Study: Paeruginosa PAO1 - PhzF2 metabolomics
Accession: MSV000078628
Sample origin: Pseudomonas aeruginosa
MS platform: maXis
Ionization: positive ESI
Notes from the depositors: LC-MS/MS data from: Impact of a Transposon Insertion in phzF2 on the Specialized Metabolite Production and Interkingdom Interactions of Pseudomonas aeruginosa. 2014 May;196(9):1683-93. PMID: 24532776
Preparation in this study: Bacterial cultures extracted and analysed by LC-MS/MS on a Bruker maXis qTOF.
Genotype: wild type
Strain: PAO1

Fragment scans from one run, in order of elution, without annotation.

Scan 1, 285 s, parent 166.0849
120.0808 100
103.0542 96
104.0582 17
102.0459 13
91.0540 11
93.0696 9
118.0605 6
119.0720 6
121.0846 5
107.0497 3
57.9634 3
119.9276 3
92.0562 2
94.0608 2
94.0747 2
103.0146 2
105.0691 2
121.0407 2
103.1014 2

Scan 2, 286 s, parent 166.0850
103.0541 100
120.0807 67
104.0571 13
91.0553 12
121.0838 7
102.0448 6
93.0683 5
118.0648 4
119.0739 4
107.0507 4
108.9608 2
120.0481 2
129.8950 2
105.0689 2
71.9294 2
92.0542 2
94.0635 2
118.9736 2
95.0341 2

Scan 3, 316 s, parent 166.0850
103.0544 100
120.0804 78
104.0575 20
102.0464 10
121.0815 10
91.0528 5
92.0585 5
93.0695 4
103.0166 3
122.0898 3
108.0536 2
105.0725 2
119.0452 2
88.1055 2
107.0471 2
90.0460 2
94.0655 2
98.9545 2
119.0741 2

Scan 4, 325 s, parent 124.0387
124.0393 100
105.0454 19
122.0241 17
96.0437 16
106.0285 11
121.0449 7
107.0317 5

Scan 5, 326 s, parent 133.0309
119.0366 100
103.0541 11
109.0493 11
92.0246 10
131.0031 7
102.0480 6
115.0055 6

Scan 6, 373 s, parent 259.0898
130.0497 100
132.1022 42
131.0525 16
132.0546 5
186.0142 5
122.0996 4
121.0976 4
128.9494 4
126.0152 4
181.0470 4
133.1009 4
246.0283 4
248.0034 4
140.0015 3

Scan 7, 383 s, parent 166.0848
103.0543 100
120.0801 63
121.0838 15
102.0476 10
104.0563 10
107.0496 7
119.0706 6
91.0520 5
93.0715 4
102.9319 3
117.0597 3
118.0644 3
129.0443 3

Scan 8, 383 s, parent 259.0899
130.0502 100
132.1022 46
131.0556 13
112.0733 6
114.0502 5
132.0569 5
102.0522 5
129.8474 5
97.0627 5
103.0590 5
198.9928 5
128.9901 4
168.0996 4

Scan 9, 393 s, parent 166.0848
103.0546 100
120.0808 79
91.0571 18
119.0748 16
121.0853 11
104.0583 10
107.0506 10
93.0735 7
120.0080 6
117.0574 6
118.0652 5
102.0452 5

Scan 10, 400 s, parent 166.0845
103.0542 100
120.0805 47
121.0851 16
107.0487 11
128.9652 8
104.0584 8
118.0711 7
102.0471 6
97.9679 6
119.9646 6

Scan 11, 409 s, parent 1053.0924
922.0078 100
132.1017 60
923.0071 26
527.1772 9
365.1028 6
450.1310 6
922.3461 5

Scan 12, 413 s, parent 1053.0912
922.0046 100
132.1003 38
923.0190 20
119.0559 8
924.0403 7
738.9241 6
744.4748 6
881.8484 6

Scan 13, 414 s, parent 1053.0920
922.0088 100
132.1028 30
923.0065 28
924.0053 11
133.1080 8
325.1074 7
281.1119 6
606.1973 6
924.0519 6
326.1228 6
922.1316 4

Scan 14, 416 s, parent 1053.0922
922.0079 100
132.1026 38
923.0016 27
133.1100 6
701.0406 6
923.1895 6
764.6295 5
130.1716 5

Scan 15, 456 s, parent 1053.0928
922.0057 100
923.0152 25
132.1019 20
583.6845 7
922.3863 7
133.1031 6
249.0774 4

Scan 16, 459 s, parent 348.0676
136.0616 100
98.9860 13
137.0568 11
119.0363 10
211.0518 7
188.0508 6
171.0305 6
132.1024 5
159.0719 5
230.9496 5
101.1062 5
138.9750 5
173.1341 5
176.0703 5
177.0002 5
97.0270 4

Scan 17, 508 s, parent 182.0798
91.0546 100
119.0498 75
95.0489 73
107.0490 55
123.0435 51
136.0750 39
118.0650 21
116.9736 18
120.0523 14
96.0510 12
137.0808 11
126.9700 9
124.0462 9
97.9691 8
109.0639 8
103.0538 7
147.0435 7
117.0574 6
108.0510 6
120.0321 5
94.9450 5
108.0784 5

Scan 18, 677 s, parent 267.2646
136.0615 100
119.0360 17
137.0619 11
115.9587 11
120.0388 11
168.9231 7
110.0700 6
98.9759 5
174.1355 5
115.0441 5
121.1043 5

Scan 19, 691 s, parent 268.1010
136.0625 100
119.0348 14
137.0640 11
158.9968 5
110.0732 4
115.9672 4
130.9942 4
226.9962 4
136.1045 4

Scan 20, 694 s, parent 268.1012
136.0624 100
119.0372 11
137.0647 11
115.9587 7
127.9737 4
136.9736 4
143.0601 3
97.9908 3
106.0703 3
131.9770 3
121.0430 3

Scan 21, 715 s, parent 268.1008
136.0620 100
137.0646 13
119.0352 13
137.0429 3
97.0237 2
133.9697 2
109.0514 2
133.0438 2
89.9499 1
109.0274 1
154.9761 1
242.8950 1
113.9633 1

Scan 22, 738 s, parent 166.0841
103.0540 100
120.0817 45
121.0828 13
91.0539 13
105.0600 10
102.0443 10
107.0495 9
104.0565 8
120.1107 8
118.0645 7
121.0606 7
119.0724 5

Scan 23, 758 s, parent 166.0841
103.0542 100
120.0803 61
102.0438 14
121.0864 10
104.0576 8
93.0673 8
91.0528 7
116.9738 5
118.0650 4
119.0710 4
121.0508 3

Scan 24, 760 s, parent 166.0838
103.0539 100
120.0805 80
121.0830 15
91.0530 13
93.0673 12
104.0578 12
118.0652 7
102.0446 7
102.9743 7
92.0610 6
107.0473 6
119.0886 6
134.0271 6
119.0724 4

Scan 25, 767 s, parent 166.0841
103.0538 100
120.0807 93
104.0577 26
91.0526 16
102.0469 10
93.0692 9
118.0675 9
121.0822 9
119.0779 7
118.0386 6
94.0669 6
93.0558 5
122.0822 5
107.0536 5
114.9311 5
117.0577 5

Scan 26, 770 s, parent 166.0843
103.0553 100
120.0810 72
104.0560 23
121.0851 14
102.0466 9
93.0697 8
91.0614 7
119.0461 6
119.0734 6
107.0474 6
134.9403 5

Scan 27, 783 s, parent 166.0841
103.0547 100
120.0809 73
121.0837 14
93.0698 7
102.0464 5
104.0629 5
121.9505 4
119.0725 4
134.0065 4
107.0496 4
91.0527 4
110.0931 4
105.0592 4
118.0559 4

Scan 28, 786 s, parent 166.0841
103.0539 100
120.0805 96
104.0567 13
91.0563 10
102.0471 6
93.0558 6
119.0737 5
118.0651 5
55.9690 5
93.0710 5
107.0495 5
121.0837 4
138.0065 4
81.0113 4
131.0558 4
105.0624 4

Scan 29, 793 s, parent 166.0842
103.0543 100
120.0803 69
104.0582 19
121.0838 10
118.0647 7
91.0548 7
119.0756 6
102.0459 6
117.0985 5
88.0086 4
121.9416 4
138.0836 4
92.0546 4
108.0475 4
110.0721 4
93.0716 3

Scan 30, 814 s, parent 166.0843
103.0546 100
120.0808 81
121.0842 15
91.0555 12
104.0580 9
118.0670 7
119.0721 7
93.0683 6
92.0582 4
94.0648 3
126.0578 2
102.0468 2
105.0611 2
100.9345 2
103.0289 2
131.0474 2

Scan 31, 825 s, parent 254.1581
195.1129 100
167.1178 41
125.0709 34
196.1168 20
98.0599 14
154.0712 10
122.0984 5
153.0677 4
136.0758 4
168.1182 4
177.1037 4
126.0746 4
166.1297 3
115.9641 3
129.1031 3
117.0673 3
130.0847 3
100.0745 2
220.1088 2
221.1329 2
138.0906 2
169.1299 2

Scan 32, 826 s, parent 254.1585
195.1132 100
167.1176 58
125.0713 52
98.0602 25
196.1160 20
136.0752 10
168.1243 9
97.9916 9
121.0868 8
154.0721 7
254.1570 7
123.0449 6
119.0509 6
122.0735 6
140.1097 6
148.0740 6
120.0799 5
194.1300 5
117.9586 5
152.1423 5
172.1169 5
130.0674 5

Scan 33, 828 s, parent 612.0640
386.0154 100
306.0467 95
112.0495 56
288.0372 49
612.0721 33
368.0063 23
387.0161 19
289.0368 16
227.0635 14
113.0526 14
307.0509 13
594.0634 11
152.0572 10
190.0570 10
500.0445 9
245.1124 9
129.1009 8
159.0120 8
449.1619 8
156.0719 8
203.0781 7
162.0624 7

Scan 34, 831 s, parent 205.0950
118.0652 100
143.0739 54
146.0600 40
142.0648 36
144.0805 33
115.0540 33
117.0589 27
130.0656 24
132.0800 24
170.0623 13
159.0926 10
116.0581 10
155.0615 8
119.0673 8
91.0565 8
145.0800 8
160.0718 7
92.0610 6
117.0899 6
140.0480 6
128.0540 5
175.0878 5

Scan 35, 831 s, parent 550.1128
112.0505 100
152.0578 31
97.0280 18
113.0514 14
227.0648 7
95.0129 7
111.1449 6
273.1548 6
182.0840 6
424.2245 6
456.6986 6
209.0636 6
183.0754 5
268.0554 5
288.1064 5
115.1102 5
172.1012 5
174.0363 5
265.1140 5
292.0994 5
405.2180 5
94.0366 5

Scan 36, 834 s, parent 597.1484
136.0614 100
268.1057 52
462.1000 27
97.0287 23
330.0602 20
348.0671 11
463.0999 10
250.0962 9
213.0184 7
309.0378 7
181.0435 7
444.0934 6
137.0656 6
269.1068 6
349.0666 5
98.9862 5
129.1012 5
470.2470 5
164.9922 4
119.0393 4
247.1620 4
311.1318 4

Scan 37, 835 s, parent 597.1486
136.0616 100
268.1040 33
97.0288 25
462.1031 22
348.0691 17
330.0609 12
329.0128 7
444.0879 7
250.0946 7
187.1062 6
130.0515 6
325.0935 6
181.0460 5
355.1643 5
464.1030 5
463.1042 5
115.0825 5
135.0280 5
173.1305 5
137.0656 5
247.1120 5
269.1053 5

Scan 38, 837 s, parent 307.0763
152.0573 100
136.0617 83
135.0296 14
153.0593 13
97.0277 10
137.0639 9
129.1009 4
110.0332 4
250.0943 3
119.0358 2
120.0812 2
186.1233 2
201.1219 2
136.0335 2
121.0158 2
138.0485 2
203.1177 2
304.1912 2
158.1131 2
177.0852 2
122.9868 2
200.0996 2

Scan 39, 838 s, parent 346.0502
152.0565 100
135.0308 21
136.0618 15
183.1127 8
153.0379 6
107.0350 5
153.0590 5
169.0601 4
129.1022 4
110.0355 4
110.0712 4
159.0947 3
102.0565 3
118.0861 3
142.9983 3
191.1043 3
210.0884 3
226.9694 3
272.1152 3
305.9868 3
132.0821 3
151.1922 3

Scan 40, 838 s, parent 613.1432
136.0616 100
462.1019 68
97.0274 54
152.0580 51
348.0703 33
137.0658 17
181.0471 16
250.0955 16
463.0962 14
268.1006 13
327.0475 12
241.0821 12
193.0494 10
349.0736 10
444.0870 10
309.0371 9
227.0670 8
402.0222 8
495.2745 8
455.1787 7
462.0302 7
280.2096 7

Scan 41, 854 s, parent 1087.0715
166.0861 100
922.0112 84
120.0806 20
923.0134 20
167.0910 8
149.0587 6
242.1886 5
924.0103 5
121.0801 5
269.1373 4
306.0493 4
103.0550 4
268.1205 4
168.0895 4
227.0832 4
332.2308 4
595.2957 4
922.7767 3

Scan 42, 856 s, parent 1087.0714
166.0864 100
922.0077 88
923.0131 26
120.0807 20
167.0900 10
121.0837 7
149.0598 7
921.7110 6
1037.7740 5
118.9020 5
924.0286 5
415.1731 5
469.2169 5
757.0232 4
131.0512 4
923.9810 4
168.0636 4
168.0894 4
246.1376 4
261.1434 4
283.1262 4
920.3834 4

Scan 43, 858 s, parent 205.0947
118.0650 100
143.0729 49
146.0595 30
115.0537 29
117.0590 29
130.0657 23
142.0648 21
132.0806 21
144.0804 20
170.0594 10
119.0675 9
147.0633 5
155.0606 5
133.0820 5
159.0899 4
116.0580 4
105.0706 4
131.0709 4
91.0551 3
160.0701 3
127.0537 2
171.0607 2

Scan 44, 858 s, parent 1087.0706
166.0864 100
922.0086 82
120.0803 35
923.0174 18
167.0902 17
121.0800 6
301.1228 5
166.1281 5
213.1575 4
924.0103 4

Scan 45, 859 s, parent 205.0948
118.0649 100
143.0727 44
146.0608 28
144.0804 27
115.0539 27
117.0583 24
130.0647 23
132.0805 20
142.0648 19
119.0681 13
170.0605 12
159.0914 7
116.0556 5
91.0535 4
155.0583 4
133.0838 4
147.0653 4
127.0519 3
131.0713 3
160.0725 3
145.0620 3
145.0829 3

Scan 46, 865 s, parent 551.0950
227.0665 100
97.0284 67
113.0334 29
209.0543 13
211.0584 12
228.0708 11
195.0040 9
229.0740 9
181.0487 8
213.0133 8
157.1030 8
528.7584 8
148.0366 7
213.1021 7
132.1025 6
136.0743 6
191.0465 6
195.1129 6
245.1371 6
266.1184 6
194.0517 6
202.0676 6

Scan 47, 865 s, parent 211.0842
168.0683 100
211.0863 47
196.0627 45
183.0908 42
197.0668 15
169.0711 13
184.0939 9
167.0635 6
182.0830 6
141.0595 6
192.0752 5
118.0479 5
120.0800 5
181.0771 4
133.0779 3
103.0549 3
135.0556 3
142.0551 3
119.0516 3
165.1070 3
209.1267 3
108.0730 3

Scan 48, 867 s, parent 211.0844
168.0683 100
211.0858 55
196.0639 54
183.0916 46
169.0709 9
197.0664 8
184.0959 7
182.0825 5
181.0779 5
193.0774 4
166.0638 3
129.0704 2
192.0686 2
167.0665 2
170.0714 2
209.1266 2
140.0478 2
179.0245 2
168.0376 2
145.0527 2
177.1061 2
110.0740 1

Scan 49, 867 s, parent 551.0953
227.0664 100
97.0285 98
113.0354 37
98.0340 20
209.0559 18
98.9861 16
309.0304 14
181.0504 13
129.1003 12
211.0595 12
192.0558 11
115.0410 11
246.1560 11
195.0032 10
102.0512 10
171.1137 10
229.0919 10
252.1350 10
299.1967 10
183.1236 9
197.1038 9
231.0758 9

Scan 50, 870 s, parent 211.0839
168.0682 100
211.0863 68
196.0632 40
183.0910 31
169.0699 29
197.0682 12
170.0767 6
181.0779 6
184.0938 6
167.0607 6
195.0629 5
106.0667 5
183.1613 4
203.0778 4
142.9957 4
166.0675 4
119.0516 4
129.0724 4
182.0870 4
193.0744 4
128.9652 4
129.1052 4

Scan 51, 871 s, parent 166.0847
120.0812 100
103.0540 78
91.0532 18
104.0593 16
117.0596 10
146.0650 10
118.0621 10
119.0717 8
108.0535 7
102.0453 6
131.0692 6
157.0171 6
93.0692 5
68.0472 5
119.9515 5
121.0831 5
137.0455 5
128.0488 4

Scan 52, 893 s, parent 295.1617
136.0621 100
120.0823 13
164.0916 10
119.0429 6
181.1164 6
103.0549 5
132.0317 4
220.0547 4
121.0775 4
129.1052 4
137.0735 4
156.1214 4
163.0870 4
173.1067 4
115.0567 4
130.0696 4
148.0641 4
158.0929 4
96.0837 3
107.0481 3
113.1155 3
117.9563 3

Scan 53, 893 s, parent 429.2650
203.1027 100
217.1138 19
129.1024 16
169.1341 13
112.0901 12
215.1409 11
245.1121 11
204.1081 11
199.1781 10
197.0940 9
199.1066 9
268.1444 9
132.1025 9
127.0843 9
153.1051 9
157.0720 8
108.0411 8
194.0838 8
247.1242 8
148.0568 8
427.1902 8
109.0272 7

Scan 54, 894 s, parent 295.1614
136.0620 100
164.0912 21
129.1031 11
119.0364 10
120.0829 7
119.0511 6
107.0468 6
234.1153 5
188.0782 4
241.1591 4
139.0524 4
219.1636 4
110.0720 4
147.0526 4
91.0563 4
127.0888 4
163.1242 4
228.0729 4
153.0042 4
162.0628 4
184.0100 4
185.1131 4

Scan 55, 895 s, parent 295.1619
136.0627 100
164.0923 15
119.0395 13
129.1018 8
120.0806 7
117.9610 5
165.0941 4
165.0559 4
123.0420 4
95.0574 3
112.0796 3
163.0566 3
137.1340 3
211.1473 3
97.0294 3
115.0845 3
152.0833 3
222.0562 3
120.0604 3
182.0812 3
220.1580 3
114.0523 3

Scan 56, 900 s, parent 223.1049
120.0806 100
103.0533 38
132.0800 28
105.0685 21
119.0760 17
115.0539 16
130.0662 13
158.0997 12
142.0344 10
102.0453 7
120.0452 7
150.0524 7
149.1040 7
200.0826 7
93.0691 7
109.0638 7
110.0699 6
117.0566 6
136.0671 6
166.0870 6
120.1258 6
127.0575 6

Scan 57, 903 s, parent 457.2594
245.1142 100
185.1626 26
246.1154 19
229.1516 14
129.1021 14
199.1051 14
110.0720 11
211.0750 11
187.1076 10
230.1241 10
227.1023 10
231.0948 10
120.0839 9
215.1069 9
203.1048 9
132.1012 8
186.1680 8
142.0889 8
213.1564 8
439.9798 7
231.1220 7
143.1170 7

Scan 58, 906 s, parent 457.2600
245.1135 100
185.1638 32
229.1549 22
246.1131 22
187.1063 17
211.1471 14
199.1104 13
129.1051 12
201.1291 11
148.0629 11
120.0799 10
140.0671 10
247.1140 10
173.1309 10
144.0915 9
267.1052 9
121.0887 9
198.1688 9
299.1244 9
216.1379 9
173.0857 8
213.1513 8

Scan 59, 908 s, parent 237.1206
120.0802 100
121.0859 11
146.0578 10
146.0953 10
132.0796 8
147.1026 8
112.0880 7
129.1029 6
103.0540 6
123.0484 6
131.0543 6
131.0783 6
108.0783 6
119.0776 6
107.0491 5
118.0657 5
153.0681 5
108.0494 5
131.0100 5
142.0627 5
158.0853 5
184.0639 5

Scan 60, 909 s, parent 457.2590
245.1118 100
246.1165 26
129.1012 23
185.1625 23
183.1175 18
215.1399 18
222.1242 18
136.0757 17
209.0940 15
175.1138 14
201.1226 14
203.1051 14
286.1686 14
242.1852 13
229.1568 12
229.1145 11
206.0982 11
120.0812 10
148.0607 10
219.0853 10
199.1056 10
274.1240 10

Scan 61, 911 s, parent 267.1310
120.0814 100
121.0830 12
129.1030 11
166.0833 10
129.0600 7
144.9833 7
178.1317 7
131.0487 6
150.0864 6
152.1470 6
169.1013 6
207.0757 6
238.0258 6
238.1362 6
137.1061 6
149.0615 6
149.1100 6
181.0362 6
242.1822 6
198.9899 6
217.0416 6
219.0529 6

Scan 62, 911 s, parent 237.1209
120.0813 100
103.0541 17
129.1007 17
107.0501 16
91.0563 11
105.0682 11
146.0929 10
126.0553 9
134.0562 9
128.0642 9
155.0847 9
123.0109 8
135.0394 8
135.0902 8
156.1065 8
213.0034 8
117.0596 8
121.0755 8
130.0604 8
151.1186 8
175.1244 8
167.0803 7

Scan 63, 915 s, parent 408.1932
212.0913 100
166.0853 77
183.1125 48
229.1187 46
129.0986 33
141.1029 30
187.1082 25
230.1278 22
120.0792 21
132.1043 20
129.0650 19
165.0634 18
143.1167 16
147.1075 13
144.0645 13
309.1428 12
197.1652 12
156.0720 12
182.0837 12
199.1015 11
226.1580 11
212.1321 10
